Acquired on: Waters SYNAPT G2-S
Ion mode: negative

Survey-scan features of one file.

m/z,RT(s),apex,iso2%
113.024,105,5.5e4,-
477.126,105,4.1e4,-
264.001,105,2.8e4,-
175.025,105,2.5e4,-
201.010,105,2.3e4,-
246.992,105,1.8e4,-
249.007,105,1.5e4,-
249.062,105,1.2e4,-
204.030,105,1.1e4,-
294.066,105,9.4e3,-
230.997,105,8.8e3,-
305.082,105,8.6e3,-
343.068,105,7.7e3,-
386.121,105,7.5e3,-
306.066,105,7.2e3,-
167.035,105,7.0e3,-
183.066,105,6.0e3,-
507.137,106,2.7e5,-
229.119,106,3.9e4,-
220.976,106,3.8e4,-
317.052,106,3.1e4,-
188.093,106,2.0e4,-
183.030,106,1.5e4,-
509.142,106,9.8e3,-
139.040,106,6.4e3,-
329.051,106,6.3e3,-
365.019,107,1.6e5,-
274.003,107,6.2e4,-
248.006,107,4.3e4,-
477.090,107,3.4e4,4
401.110,107,3.2e4,-
220.065,107,2.4e4,-
259.130,107,1.8e4,-
316.076,107,1.3e4,-
290.034,107,7.9e3,-
413.110,107,6.5e3,-
295.130,108,1.5e5,-
161.045,108,5.1e4,-
206.997,108,4.1e4,-
188.986,108,2.2e4,-
287.125,108,2.1e4,-
144.066,108,2.0e4,-
310.097,108,1.1e4,-
268.029,108,1.1e4,-
277.039,108,9.3e3,-
101.024,108,7.9e3,-
337.029,108,7.9e3,-
271.130,108,7.6e3,-
285.062,108,7.0e3,-
414.109,108,6.7e3,-
409.081,108,6.2e3,-
357.083,109,2.4e5,-
232.976,109,1.5e5,3
216.981,109,1.3e5,-
263.077,109,5.6e4,-
324.094,109,5.3e4,-
255.051,109,4.5e4,-
239.997,109,2.5e4,-
214.072,109,2.5e4,-
137.024,109,2.0e4,-
179.035,109,1.0e4,-
258.044,109,9.1e3,-
395.066,109,7.5e3,-
315.072,110,1.2e5,-
218.997,110,9.2e4,-
153.019,110,3.0e4,-
277.002,110,2.6e4,-
200.002,110,1.1e4,-
227.997,110,8.6e3,-
279.108,110,7.8e3,-
197.045,110,7.3e3,-
246.992,112,9.1e5,-
233.012,112,1.3e5,3
167.035,112,1.2e5,-
203.002,112,4.0e4,-
152.011,112,2.2e4,-
303.072,112,2.2e4,-
123.045,112,2.0e4,-
208.065,112,1.6e4,-
264.091,112,1.4e4,-
305.034,112,8.9e3,-
153.055,112,8.4e3,-
128.035,112,7.8e3,-
261.007,113,9.2e5,3
217.017,113,6.7e5,3
308.081,113,1.4e5,-
137.060,113,3.6e4,-
395.029,113,6.8e3,-
230.997,114,2.9e6,4
204.981,114,1.3e6,3
151.040,114,1.7e5,-
125.024,114,1.0e5,-
160.040,114,5.7e4,-
204.030,114,4.2e4,-
187.007,114,1.2e4,-
123.008,114,9.6e3,-
107.050,114,7.2e3,-
409.082,115,6.7e4,-
272.060,115,3.3e4,-
302.034,115,1.7e4,-
345.040,115,1.6e4,-
276.055,115,1.5e4,-
258.992,116,7.4e4,-
216.981,116,3.3e4,-
179.035,116,9.5e3,-
152.035,116,6.8e3,-
369.083,116,6.6e3,-
315.072,117,3.2e4,-
238.075,117,2.5e4,-
162.056,117,7.7e3,-
188.986,118,3.0e6,3
109.029,118,3.4e5,-
181.050,118,2.3e4,-
264.091,118,1.1e4,-
371.099,118,9.9e3,-
187.007,119,1.6e4,-
509.040,119,1.6e4,7
330.033,119,1.4e4,-
304.050,119,1.0e4,-
593.153,119,6.2e3,-
144.045,120,4.0e4,-
324.073,120,2.3e4,-
303.018,120,2.1e4,-
414.141,120,1.6e4,-
335.135,120,1.5e4,-
223.061,120,1.3e4,-
303.062,120,1.3e4,-
372.094,120,1.2e4,-
188.035,120,9.4e3,-
475.110,120,8.9e3,-
276.091,120,7.0e3,-
355.067,120,6.0e3,-
301.057,121,1.9e4,-
227.997,121,1.4e4,-
379.034,121,1.1e4,-
137.024,121,6.8e3,-
380.063,121,6.7e3,-
230.013,121,6.6e3,-
215.997,121,5.9e3,-
247.028,123,3.2e5,3
242.997,123,2.7e5,3
261.008,123,2.2e5,3
278.107,123,1.0e5,-
285.062,123,9.1e4,-
163.040,123,7.6e4,-
167.071,123,2.9e4,-
621.112,123,1.7e4,-
119.050,123,1.3e4,-
172.991,124,1.1e6,3
273.008,124,4.2e5,2
204.981,124,1.9e5,3
193.050,124,8.9e4,-
125.024,124,1.7e4,-
212.002,124,1.2e4,-
175.025,124,1.0e4,18
178.027,124,8.5e3,-
113.024,124,7.6e3,-
350.128,124,7.0e3,-
329.088,124,5.9e3,-
275.023,125,1.7e5,3
258.992,125,1.1e5,3
272.060,125,7.2e4,-
336.073,125,7.0e4,-
179.035,125,2.6e4,-
242.049,125,1.9e4,-
292.086,125,1.9e4,-
160.040,125,1.7e4,-
365.145,125,1.7e4,-
293.016,125,1.3e4,-
135.044,125,1.2e4,-
333.029,125,1.1e4,10
134.037,125,9.9e3,-
188.986,126,8.9e5,3
109.029,126,9.5e4,-
233.012,126,1.3e4,-
270.992,126,1.1e4,-
293.124,126,1.1e4,-
274.130,126,1.0e4,-
175.061,127,9.4e4,-
158.082,127,5.2e4,-
206.046,127,2.4e4,-
162.056,127,2.0e4,-
341.088,127,1.5e4,-
582.090,127,1.0e4,-
364.018,127,7.2e3,-
313.087,128,4.9e4,-
239.997,128,1.9e4,-
153.019,128,9.9e3,-
245.013,129,3.4e6,4
294.102,129,1.0e5,-
165.055,129,8.3e4,-
203.002,129,4.3e4,4
513.016,129,2.2e4,-
455.070,129,1.7e4,9
121.065,129,1.4e4,-
319.140,129,1.4e4,-
269.067,129,1.3e4,-
218.997,129,8.2e3,-
528.988,129,7.2e3,-
689.189,130,7.5e4,-
443.168,130,7.0e4,-
291.102,130,2.5e4,-
281.114,130,1.4e4,-
119.050,130,6.2e3,-
387.166,131,8.6e4,-
252.088,131,6.2e4,-
305.070,131,5.7e4,-
215.002,131,2.7e4,5
375.131,131,7.0e3,-
290.107,131,6.1e3,-
308.099,132,4.4e4,-
242.997,132,4.2e4,-
158.082,132,1.2e4,-
212.002,134,1.6e6,3
273.007,134,6.1e4,-
234.081,134,1.4e4,-
446.995,134,1.3e4,-
261.088,134,1.0e4,-
132.045,134,9.0e3,-
341.089,134,6.9e3,-
172.991,135,1.8e5,-
401.157,135,4.7e4,-
338.088,135,9.8e3,-
389.182,135,7.5e3,-
193.035,135,6.9e3,-
364.141,137,5.7e4,-
269.114,137,5.0e4,-
399.167,137,5.0e4,-
286.130,137,2.4e4,-
335.133,137,7.8e3,-
236.057,137,5.9e3,-
178.051,138,5.5e5,-
429.084,138,4.6e5,3
859.176,138,3.7e5,-
253.051,138,2.4e5,1
319.140,138,1.2e5,-
134.061,138,1.0e5,-
834.285,138,1.0e5,-
113.024,138,1.6e4,-
222.080,138,1.6e4,-
415.162,138,7.9e3,-
404.193,139,3.9e5,-
175.025,139,3.3e4,1
642.094,139,1.5e4,-
287.023,139,7.9e3,-
295.130,140,3.5e5,-
401.183,140,6.0e4,-
332.082,140,4.2e4,3
725.222,140,2.1e4,-
253.119,140,8.9e3,-
289.039,140,6.4e3,-
459.095,141,5.3e4,-
387.167,141,4.1e4,-
129.055,141,1.2e4,-
321.155,141,7.3e3,-
348.088,142,3.1e5,-
708.131,142,3.2e4,13
495.120,142,2.2e4,-
741.142,142,1.9e4,-
593.089,142,1.1e4,-
314.100,142,1.1e4,-
164.072,142,1.0e4,-
236.060,142,8.3e3,-
371.136,143,9.1e4,-
522.116,143,2.3e4,-
447.157,143,1.2e4,-
213.077,143,9.6e3,-
404.193,145,8.4e5,2
617.204,145,6.0e4,-
256.065,145,1.7e4,-
625.143,145,7.7e3,-
347.135,146,2.6e4,4
301.141,146,8.2e3,-
180.066,147,6.9e3,-
250.072,148,3.1e4,-
132.030,148,7.8e3,-
221.046,148,6.9e3,-
293.016,149,2.3e4,8
295.130,149,9.1e3,-
299.078,150,4.8e4,2
240.124,150,7.2e3,-
863.207,151,2.8e4,-
644.110,151,1.6e4,-
255.066,151,1.6e4,-
175.025,151,9.5e3,-
290.107,151,7.8e3,-
431.099,152,1.8e5,3
253.035,152,2.6e4,-
218.997,152,1.9e4,-
172.098,152,1.7e4,-
435.142,152,1.6e4,-
190.051,152,1.0e4,-
130.998,152,9.7e3,-
217.108,152,9.5e3,-
130.087,152,7.8e3,-
121.029,152,7.2e3,-
103.003,152,6.9e3,-
471.164,152,6.6e3,-
192.066,153,4.3e4,-
416.193,153,4.0e4,-
225.113,153,1.4e4,-
319.140,154,6.9e4,-
307.140,154,3.8e4,3
293.064,154,2.8e4,-
224.093,154,2.4e4,-
401.182,154,1.6e4,-
463.089,154,1.4e4,-
403.198,154,7.8e3,-
347.135,156,1.1e4,-
203.002,157,1.0e5,4
317.125,157,1.0e4,-
123.045,157,8.4e3,-
418.209,158,3.8e5,3
848.301,158,7.5e3,-
429.084,159,1.1e5,-
253.051,159,1.0e4,-
252.052,159,7.8e3,-
295.130,160,3.1e4,-
399.167,160,1.2e4,-
163.040,160,1.1e4,-
119.050,160,7.1e3,-
405.214,160,6.8e3,-
172.098,161,1.0e5,-
130.087,161,6.1e4,-
363.130,161,3.6e4,3
159.066,161,2.2e4,-
214.108,161,1.3e4,-
228.124,161,9.2e3,-
115.076,161,7.3e3,-
189.077,162,5.0e4,-
347.135,162,3.1e4,-
416.194,162,2.7e4,-
215.093,162,1.4e4,-
171.102,162,7.1e3,-
333.156,162,6.9e3,-
129.055,162,6.5e3,-
283.083,164,4.5e4,-
360.149,164,1.4e4,7
254.049,164,1.2e4,-
371.135,164,7.1e3,-
113.024,164,6.4e3,-
182.082,165,3.1e5,-
359.135,165,1.3e4,-
306.138,165,6.7e3,-
334.133,165,6.4e3,-
320.118,165,6.4e3,-
194.046,168,2.0e5,-
150.056,168,1.5e5,-
374.183,168,1.2e4,-
479.120,168,1.1e4,-
231.077,169,1.3e5,1
347.135,169,1.2e5,-
376.144,169,7.7e3,-
399.167,170,1.6e4,-
535.184,170,6.6e3,-
392.139,170,6.0e3,-
431.099,171,3.5e5,-
445.078,171,2.8e4,-
374.136,171,2.0e4,-
348.148,171,1.7e4,-
635.200,171,1.4e4,-
453.081,171,1.0e4,-
380.175,171,8.7e3,8
170.082,171,7.0e3,-
529.068,171,6.1e3,-
375.166,172,1.2e4,-
418.209,172,1.0e4,-
165.055,172,8.7e3,-
373.151,173,8.6e3,-
345.156,173,7.4e3,-
549.162,173,7.0e3,-
401.182,174,3.4e4,-
171.102,174,2.3e4,-
297.098,174,1.6e4,-
184.098,175,1.1e6,-
242.140,175,1.5e5,1
303.181,175,4.6e4,-
403.198,175,3.3e4,-
172.098,175,3.2e4,-
140.108,175,1.8e4,-
319.140,175,6.0e3,-
269.046,176,2.1e5,1
430.209,176,2.7e4,-
175.025,176,2.5e4,-
463.089,176,1.2e4,-
913.147,176,1.1e4,-
113.024,176,9.8e3,-
194.082,176,6.0e3,-
445.078,178,4.2e5,3
891.165,178,2.7e5,10
543.046,178,1.9e4,-
165.055,179,3.2e4,-
253.051,179,1.8e4,-
147.045,179,1.4e4,-
240.124,179,1.3e4,-
364.180,179,1.2e4,6
475.089,179,1.2e4,-
299.056,179,5.9e3,-
361.151,180,8.4e4,2
228.124,180,1.7e4,-
